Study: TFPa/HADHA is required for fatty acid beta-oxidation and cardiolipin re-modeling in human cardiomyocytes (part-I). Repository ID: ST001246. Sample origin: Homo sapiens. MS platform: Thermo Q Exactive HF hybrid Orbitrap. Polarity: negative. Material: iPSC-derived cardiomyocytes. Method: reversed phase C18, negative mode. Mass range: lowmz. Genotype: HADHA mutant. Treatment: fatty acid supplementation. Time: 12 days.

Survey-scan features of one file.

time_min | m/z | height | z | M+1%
9.65 | 212.128 | 5.9e5 | - | -
9.65 | 212.056 | 3.0e5 | - | -
9.65 | 212.097 | 1.6e5 | - | -
9.65 | 112.984 | 1.1e6 | - | -
9.66 | 116.927 | 6.8e5 | - | -
9.67 | 767.678 | 4.3e5 | 1 | 60
9.67 | 345.138 | 1.5e5 | - | -
9.67 | 241.108 | 1.5e5 | - | -
9.68 | 115.919 | 1.1e6 | - | -
9.68 | 101.932 | 7.2e5 | - | -
9.68 | 819.641 | 5.4e5 | 1 | 65
9.68 | 156.980 | 3.9e5 | - | -
9.68 | 805.625 | 2.6e5 | 1 | 69
9.68 | 753.663 | 2.4e5 | 1 | 54
9.68 | 605.447 | 1.3e5 | - | -
9.68 | 139.006 | 6.2e5 | - | -
9.68 | 116.971 | 3.5e5 | - | -
9.68 | 141.052 | 3.1e5 | - | -
9.68 | 102.931 | 2.1e5 | - | -
9.69 | 143.070 | 1.3e5 | - | -
9.70 | 144.056 | 3.0e5 | - | -
9.70 | 114.935 | 1.9e5 | - | -
9.70 | 403.307 | 1.7e5 | - | -
9.70 | 473.282 | 1.4e5 | - | -
9.71 | 118.968 | 1.5e5 | - | -
9.72 | 333.156 | 1.3e5 | - | -
9.73 | 469.266 | 2.2e5 | - | -
9.73 | 269.212 | 2.0e5 | - | -
9.73 | 212.926 | 2.0e5 | - | -
9.73 | 212.049 | 1.6e5 | - | -
9.73 | 445.354 | 1.5e5 | - | -
9.73 | 211.228 | 1.9e5 | - | -
9.73 | 171.066 | 1.5e5 | - | -
9.73 | 620.465 | 1.4e5 | - | -
9.73 | 369.159 | 1.4e5 | - | -
9.74 | 212.016 | 7.5e5 | - | -
9.75 | 140.985 | 1.4e5 | - | -
9.75 | 256.083 | 1.4e5 | - | -
9.75 | 212.059 | 3.9e5 | - | -
9.75 | 311.295 | 1.5e5 | - | -
9.76 | 116.927 | 6.6e5 | - | -
9.76 | 141.052 | 3.5e5 | - | -
9.76 | 129.055 | 1.5e5 | - | -
9.76 | 215.900 | 1.4e5 | - | -
9.76 | 877.665 | 1.3e5 | - | -
9.77 | 127.037 | 1.9e5 | - | -
9.80 | 115.919 | 1.1e6 | - | -
9.80 | 239.059 | 1.4e5 | - | -
9.82 | 212.134 | 6.3e5 | - | -
9.82 | 208.353 | 1.4e5 | - | -
9.83 | 212.925 | 1.8e5 | - | -
9.84 | 211.229 | 1.7e5 | - | -
9.86 | 939.723 | 1.4e5 | 1 | 95
9.87 | 146.024 | 1.3e5 | - | -
9.88 | 141.052 | 3.6e5 | - | -
9.89 | 934.730 | 1.9e5 | - | -
9.89 | 243.953 | 4.5e5 | - | -
9.89 | 114.935 | 2.3e5 | - | -
9.89 | 102.931 | 1.7e5 | - | -
9.89 | 158.938 | 1.6e5 | - | -
9.92 | 178.942 | 1.4e5 | - | -
9.94 | 115.919 | 8.3e5 | - | -
9.94 | 119.946 | 6.2e5 | - | -
9.94 | 144.027 | 2.3e5 | - | -
9.94 | 212.100 | 1.5e5 | - | -
9.95 | 132.056 | 2.8e5 | - | -
9.95 | 212.927 | 2.1e5 | - | -
9.95 | 394.288 | 1.8e5 | - | -
9.95 | 212.134 | 7.8e5 | - | -
9.95 | 211.228 | 2.3e5 | - | -
9.95 | 493.360 | 2.2e5 | - | -
9.95 | 339.200 | 2.1e5 | - | -
9.95 | 508.378 | 2.0e5 | - | -
9.95 | 134.046 | 1.7e5 | - | -
9.95 | 605.447 | 1.6e5 | - | -
9.95 | 391.431 | 1.3e5 | - | -
9.96 | 187.009 | 4.2e5 | - | -
9.96 | 212.056 | 2.3e5 | - | -
9.96 | 212.925 | 2.1e5 | - | -
9.98 | 208.352 | 1.6e5 | - | -
9.98 | 215.898 | 1.6e5 | - | -
9.98 | 267.233 | 1.4e5 | - | -
9.99 | 212.093 | 2.3e5 | - | -
10.02 | 212.019 | 7.7e5 | - | -
10.03 | 117.045 | 1.5e5 | - | -
10.03 | 115.919 | 8.1e5 | - | -
10.04 | 212.134 | 6.0e5 | - | -
10.04 | 141.052 | 4.0e5 | - | -
10.04 | 965.739 | 1.6e5 | - | -
10.04 | 208.350 | 1.4e5 | - | -
10.05 | 118.040 | 4.2e5 | - | -
10.05 | 352.978 | 1.7e5 | - | -
10.05 | 991.754 | 1.4e5 | 1 | 92
10.05 | 373.187 | 1.4e5 | - | -
10.05 | 273.135 | 1.3e5 | - | -
10.07 | 114.935 | 2.2e5 | - | -
10.09 | 391.259 | 1.3e5 | - | -
10.10 | 212.130 | 8.5e5 | - | -
10.10 | 212.097 | 1.6e5 | - | -
10.12 | 212.059 | 4.3e5 | - | -
10.12 | 212.926 | 1.9e5 | - | -
10.12 | 211.227 | 1.7e5 | - | -
10.14 | 115.919 | 1.0e6 | - | -
10.14 | 121.943 | 2.6e5 | - | -
10.14 | 142.040 | 1.9e5 | - | -
10.14 | 778.596 | 1.5e5 | - | -
10.14 | 117.008 | 1.3e5 | - | -
10.14 | 118.968 | 1.3e5 | - | -
10.15 | 171.066 | 1.3e5 | - | -
10.16 | 141.052 | 4.5e5 | - | -
10.16 | 157.970 | 2.3e5 | - | -
10.16 | 777.593 | 1.7e5 | - | -
10.16 | 192.958 | 1.5e5 | - | -
10.17 | 139.006 | 7.2e5 | - | -
10.17 | 121.040 | 2.1e5 | - | -
10.17 | 967.754 | 2.1e5 | - | -
10.17 | 969.754 | 1.4e5 | - | -
10.17 | 473.282 | 1.3e5 | - | -
10.17 | 212.128 | 5.7e5 | - | -
10.19 | 212.017 | 8.1e5 | - | -
10.19 | 140.985 | 1.6e5 | - | -
10.19 | 212.056 | 2.3e5 | - | -
10.19 | 311.296 | 1.8e5 | - | -
10.19 | 156.056 | 1.5e5 | - | -
10.20 | 201.025 | 7.1e5 | - | -
10.20 | 916.727 | 1.6e5 | - | -
10.20 | 208.353 | 1.4e5 | - | -
10.22 | 114.935 | 2.1e5 | - | -
10.23 | 212.133 | 7.8e5 | - | -
10.23 | 942.742 | 2.9e5 | 1 | 60
10.23 | 915.723 | 2.5e5 | - | -
10.23 | 968.758 | 1.6e5 | - | -
10.23 | 416.284 | 1.3e5 | - | -
10.23 | 211.226 | 1.6e5 | - | -
10.23 | 239.059 | 1.4e5 | - | -
10.25 | 391.148 | 1.3e5 | - | -
10.25 | 166.993 | 1.3e5 | - | -
10.26 | 119.946 | 8.1e5 | - | -
10.26 | 941.739 | 3.3e5 | - | -
10.28 | 215.899 | 1.5e5 | - | -
10.28 | 212.130 | 7.8e5 | - | -
10.28 | 114.935 | 2.2e5 | - | -
10.28 | 243.953 | 2.1e5 | - | -
10.28 | 389.291 | 1.7e5 | - | -
10.28 | 208.351 | 1.5e5 | - | -
10.28 | 857.741 | 1.4e5 | - | -
10.28 | 994.775 | 1.3e5 | 1 | 85
10.31 | 256.083 | 1.7e5 | - | -
10.31 | 705.554 | 1.6e5 | - | -
10.32 | 141.052 | 5.5e5 | - | -
10.32 | 245.068 | 3.6e5 | - | -
10.32 | 891.724 | 2.9e5 | 1 | 53
10.32 | 379.198 | 2.6e5 | - | -
10.32 | 259.119 | 1.8e5 | - | -
10.32 | 323.220 | 1.7e5 | - | -
10.32 | 180.972 | 1.4e5 | - | -
10.32 | 407.192 | 1.4e5 | - | -
10.32 | 672.417 | 1.4e5 | - | -
10.33 | 256.959 | 2.1e5 | - | -
10.33 | 337.236 | 1.8e5 | - | -
10.33 | 351.252 | 1.6e5 | - | -
10.33 | 212.929 | 1.5e5 | - | -
10.33 | 145.050 | 1.4e5 | - | -
10.34 | 166.983 | 1.4e5 | - | -
10.34 | 185.081 | 1.4e5 | - | -
10.34 | 917.739 | 2.9e5 | 1 | 66
10.34 | 172.957 | 1.7e5 | - | -
10.34 | 927.768 | 1.6e5 | - | -
10.34 | 395.192 | 1.4e5 | - | -
10.34 | 363.203 | 1.3e5 | - | -
10.34 | 321.155 | 1.3e5 | - | -
10.36 | 212.133 | 8.2e5 | 1 | 11
10.36 | 212.925 | 2.4e5 | - | -
10.36 | 211.229 | 2.4e5 | - | -
10.36 | 273.979 | 1.6e5 | - | -
10.37 | 248.960 | 1.7e5 | - | -
10.37 | 109.039 | 3.1e5 | - | -
10.37 | 391.198 | 1.8e5 | - | -
10.38 | 214.080 | 5.9e5 | - | -
10.38 | 114.935 | 2.0e5 | - | -
10.38 | 198.059 | 1.8e5 | - | -
10.38 | 208.353 | 1.7e5 | - | -
10.40 | 212.085 | 8.2e5 | - | -
10.40 | 132.056 | 2.8e5 | - | -
10.40 | 241.108 | 2.0e5 | - | -
10.40 | 345.138 | 1.3e5 | - | -
10.41 | 212.015 | 6.7e5 | - | -
10.41 | 331.267 | 5.5e5 | 1 | 29
10.41 | 339.200 | 2.4e5 | - | -
10.41 | 394.288 | 2.3e5 | - | -
10.41 | 508.376 | 2.2e5 | - | -
10.41 | 148.051 | 1.8e5 | - | -
10.41 | 705.554 | 1.8e5 | 1 | 33
10.41 | 777.594 | 1.7e5 | 1 | 77
10.41 | 620.465 | 1.6e5 | - | -
10.41 | 273.135 | 1.4e5 | - | -
10.41 | 226.054 | 1.3e5 | - | -
10.42 | 141.052 | 3.7e5 | - | -
10.42 | 391.150 | 1.6e5 | - | -
10.44 | 578.418 | 1.4e5 | - | -
10.45 | 891.680 | 3.6e5 | - | -
10.45 | 368.247 | 3.2e5 | - | -
10.45 | 253.217 | 1.7e5 | - | -
10.45 | 934.730 | 1.9e5 | - | -
10.45 | 239.059 | 1.9e5 | - | -
10.45 | 118.968 | 1.5e5 | - | -
10.47 | 212.056 | 2.0e5 | - | -
10.47 | 211.227 | 2.2e5 | - | -
10.47 | 114.935 | 2.0e5 | - | -
10.48 | 102.931 | 1.6e5 | - | -
10.48 | 493.359 | 1.6e5 | - | -
10.49 | 507.375 | 6.0e5 | - | -
10.49 | 141.052 | 5.4e5 | - | -
10.49 | 298.130 | 4.3e5 | - | -
10.49 | 284.991 | 3.9e5 | - | -
10.49 | 820.643 | 3.2e5 | - | -
10.49 | 157.970 | 2.8e5 | - | -
10.49 | 166.993 | 2.2e5 | - | -
10.49 | 159.985 | 2.0e5 | - | -
10.49 | 391.145 | 1.6e5 | - | -
10.49 | 673.482 | 1.4e5 | - | -
10.49 | 605.447 | 1.4e5 | - | -
10.49 | 831.660 | 1.4e5 | - | -
10.49 | 101.980 | 1.4e5 | - | -
10.50 | 620.464 | 1.6e5 | - | -
10.50 | 285.271 | 1.3e5 | - | -
10.50 | 140.986 | 1.4e5 | - | -
10.51 | 945.755 | 1.5e5 | - | -
10.52 | 203.023 | 1.8e5 | - | -
10.53 | 212.052 | 1.9e5 | - | -
10.53 | 215.898 | 1.5e5 | - | -
10.55 | 969.769 | 3.1e5 | 1 | 98
10.55 | 944.758 | 2.0e5 | - | -
10.55 | 118.003 | 1.6e5 | - | -
10.55 | 305.161 | 1.4e5 | - | -
10.55 | 380.273 | 1.3e5 | - | -
10.55 | 115.919 | 1.0e6 | - | -
10.55 | 121.943 | 2.9e5 | - | -
10.55 | 144.027 | 2.5e5 | - | -
10.55 | 117.008 | 1.9e5 | - | -
10.55 | 116.920 | 1.8e5 | - | -
10.55 | 159.985 | 1.8e5 | - | -
10.55 | 115.075 | 1.6e5 | - | -
10.55 | 129.055 | 1.5e5 | - | -
10.56 | 212.056 | 2.6e5 | - | -
10.56 | 114.935 | 2.3e5 | - | -
10.58 | 159.978 | 1.9e5 | - | -
10.59 | 243.953 | 3.9e5 | - | -
10.60 | 394.263 | 4.4e5 | - | -
10.60 | 619.462 | 3.4e5 | - | -
10.60 | 258.252 | 2.4e5 | - | -
10.60 | 160.973 | 2.2e5 | - | -
10.60 | 493.359 | 1.8e5 | - | -
10.60 | 473.218 | 1.3e5 | - | -
10.61 | 893.683 | 1.4e5 | - | -
10.62 | 212.129 | 6.7e5 | - | -
10.63 | 933.727 | 2.4e5 | - | -
10.63 | 352.213 | 1.5e5 | - | -
10.64 | 943.753 | 3.5e5 | 1 | 80
10.64 | 892.682 | 2.5e5 | - | -
10.64 | 473.282 | 1.5e5 | - | -
10.64 | 106.040 | 3.9e5 | - | -
10.65 | 212.019 | 8.5e5 | - | -
10.66 | 297.244 | 2.2e5 | - | -
10.66 | 303.233 | 1.7e5 | - | -
10.66 | 953.783 | 1.6e5 | 1 | 69
10.66 | 211.229 | 1.6e5 | - | -
10.66 | 143.070 | 1.5e5 | - | -
10.66 | 437.239 | 1.5e5 | - | -
10.66 | 239.059 | 1.4e5 | - | -
10.67 | 141.052 | 6.8e5 | - | -
10.67 | 129.975 | 4.1e5 | - | -
10.67 | 248.960 | 2.2e5 | - | -
10.67 | 375.203 | 1.4e5 | - | -
10.67 | 137.035 | 1.3e5 | - | -
10.68 | 212.133 | 7.3e5 | 1 | 14
10.68 | 157.011 | 1.6e5 | - | -
10.69 | 174.955 | 2.7e5 | - | -
10.69 | 351.252 | 2.6e5 | - | -
10.69 | 317.161 | 2.1e5 | - | -
10.69 | 212.097 | 1.5e5 | - | -
10.69 | 273.135 | 1.6e5 | - | -
10.70 | 245.068 | 3.4e5 | - | -
10.70 | 239.095 | 2.6e5 | - | -
10.70 | 391.198 | 2.1e5 | - | -
10.70 | 140.985 | 2.0e5 | - | -
10.70 | 256.083 | 1.8e5 | - | -
10.70 | 197.048 | 1.7e5 | - | -
10.70 | 208.353 | 1.5e5 | - | -
10.70 | 180.972 | 1.4e5 | - | -
10.70 | 209.067 | 1.4e5 | - | -
10.70 | 373.187 | 1.3e5 | - | -
10.70 | 347.171 | 1.3e5 | - | -
10.71 | 188.971 | 1.0e6 | - | -
10.71 | 269.088 | 7.3e5 | - | -
10.71 | 255.073 | 5.2e5 | - | -
10.71 | 118.040 | 3.8e5 | - | -
10.71 | 256.959 | 3.1e5 | - | -
10.71 | 330.964 | 2.7e5 | - | -
10.71 | 172.957 | 2.7e5 | - | -
10.71 | 134.035 | 2.5e5 | - | -
10.71 | 185.046 | 2.0e5 | - | -
10.71 | 246.061 | 1.9e5 | - | -
10.71 | 273.979 | 1.8e5 | - | -
10.71 | 243.124 | 1.8e5 | - | -
10.71 | 185.081 | 1.7e5 | - | -
10.71 | 363.203 | 1.5e5 | - | -
10.71 | 142.995 | 1.5e5 | - | -
10.71 | 321.155 | 1.5e5 | - | -
10.71 | 331.176 | 1.5e5 | - | -
10.71 | 305.161 | 1.4e5 | - | -
10.71 | 136.050 | 1.4e5 | - | -
10.71 | 419.229 | 1.4e5 | - | -
10.71 | 258.080 | 1.3e5 | - | -
10.71 | 141.000 | 5.8e5 | - | -
10.71 | 903.768 | 3.4e5 | 1 | 63
10.71 | 163.112 | 3.0e5 | - | -
10.71 | 145.050 | 1.8e5 | - | -
10.71 | 166.983 | 1.7e5 | - | -
10.72 | 929.783 | 4.7e5 | 1 | 55
10.72 | 291.007 | 4.7e5 | - | -
10.72 | 323.221 | 3.8e5 | - | -
10.72 | 919.754 | 3.7e5 | 1 | 65
10.72 | 383.175 | 2.9e5 | - | -
10.72 | 893.739 | 2.2e5 | 1 | 80
10.72 | 172.993 | 2.2e5 | - | -
10.72 | 241.108 | 2.2e5 | - | -
10.72 | 349.236 | 2.0e5 | - | -
10.72 | 341.128 | 1.9e5 | - | -
10.72 | 269.212 | 1.7e5 | - | -
10.72 | 943.798 | 1.7e5 | 1 | 71
10.72 | 917.783 | 1.7e5 | 1 | 66
10.72 | 407.284 | 1.6e5 | - | -
10.72 | 305.023 | 1.6e5 | - | -
10.72 | 338.198 | 1.3e5 | - | -
10.73 | 262.976 | 7.5e5 | - | -
10.73 | 141.052 | 5.6e5 | - | -
10.73 | 270.975 | 5.3e5 | - | -
10.73 | 212.022 | 5.0e5 | 1 | 9
10.73 | 120.056 | 4.5e5 | - | -
10.73 | 236.971 | 4.0e5 | - | -
10.73 | 164.046 | 3.4e5 | - | -
10.73 | 337.236 | 2.7e5 | - | -
10.73 | 333.155 | 2.2e5 | - | -
10.73 | 294.180 | 2.0e5 | - | -
10.73 | 186.039 | 1.8e5 | - | -
10.73 | 449.239 | 1.4e5 | - | -
10.73 | 391.433 | 1.4e5 | - | -
10.73 | 299.150 | 1.3e5 | - | -
10.73 | 373.011 | 1.3e5 | - | -
10.74 | 379.198 | 2.6e5 | - | -
10.74 | 469.266 | 1.4e5 | - | -
10.75 | 212.016 | 6.9e5 | - | -
10.75 | 212.093 | 2.9e5 | - | -
10.76 | 391.259 | 1.9e5 | - | -
10.76 | 212.926 | 1.9e5 | - | -
10.76 | 338.962 | 1.3e5 | - | -
10.77 | 282.252 | 2.5e5 | - | -
10.77 | 220.960 | 2.5e5 | - | -
10.77 | 114.935 | 2.4e5 | - | -
10.77 | 453.235 | 1.8e5 | - | -
10.77 | 215.092 | 1.4e5 | - | -
10.77 | 361.187 | 1.4e5 | - | -
10.77 | 407.192 | 1.4e5 | - | -
10.77 | 211.228 | 1.9e5 | - | -
10.77 | 329.191 | 1.4e5 | - | -
10.78 | 141.052 | 5.0e5 | - | -
10.80 | 212.127 | 2.1e5 | - | -
10.80 | 114.935 | 1.8e5 | - | -
10.81 | 212.019 | 7.7e5 | - | -
10.81 | 212.090 | 4.6e5 | - | -
10.81 | 215.897 | 1.6e5 | - | -
10.82 | 141.052 | 5.3e5 | - | -
10.82 | 403.307 | 2.2e5 | - | -
10.82 | 352.978 | 1.8e5 | - | -
10.82 | 285.271 | 1.8e5 | - | -
10.82 | 185.081 | 1.7e5 | - | -
10.82 | 240.106 | 1.6e5 | - | -
10.82 | 360.148 | 1.6e5 | - | -
10.82 | 578.417 | 1.5e5 | - | -
10.82 | 171.066 | 1.5e5 | - | -
10.82 | 332.270 | 1.4e5 | - | -
10.82 | 892.682 | 2.3e5 | - | -
10.83 | 211.229 | 2.0e5 | - | -
10.85 | 119.946 | 9.7e5 | - | -
10.85 | 114.935 | 2.0e5 | - | -
10.85 | 159.985 | 1.9e5 | - | -
10.85 | 101.980 | 1.5e5 | - | -
10.85 | 508.377 | 1.4e5 | - | -
10.86 | 945.770 | 2.0e5 | 1 | 89
10.87 | 973.787 | 1.5e5 | - | -
10.87 | 146.024 | 1.3e5 | - | -
10.89 | 212.059 | 4.3e5 | - | -
10.90 | 199.170 | 1.6e5 | - | -
10.90 | 144.027 | 2.2e5 | - | -
10.90 | 192.958 | 1.7e5 | - | -
10.90 | 166.993 | 1.4e5 | - | -
10.90 | 252.947 | 1.3e5 | - | -
10.91 | 971.786 | 2.4e5 | 1 | 91
10.91 | 114.935 | 1.8e5 | - | -
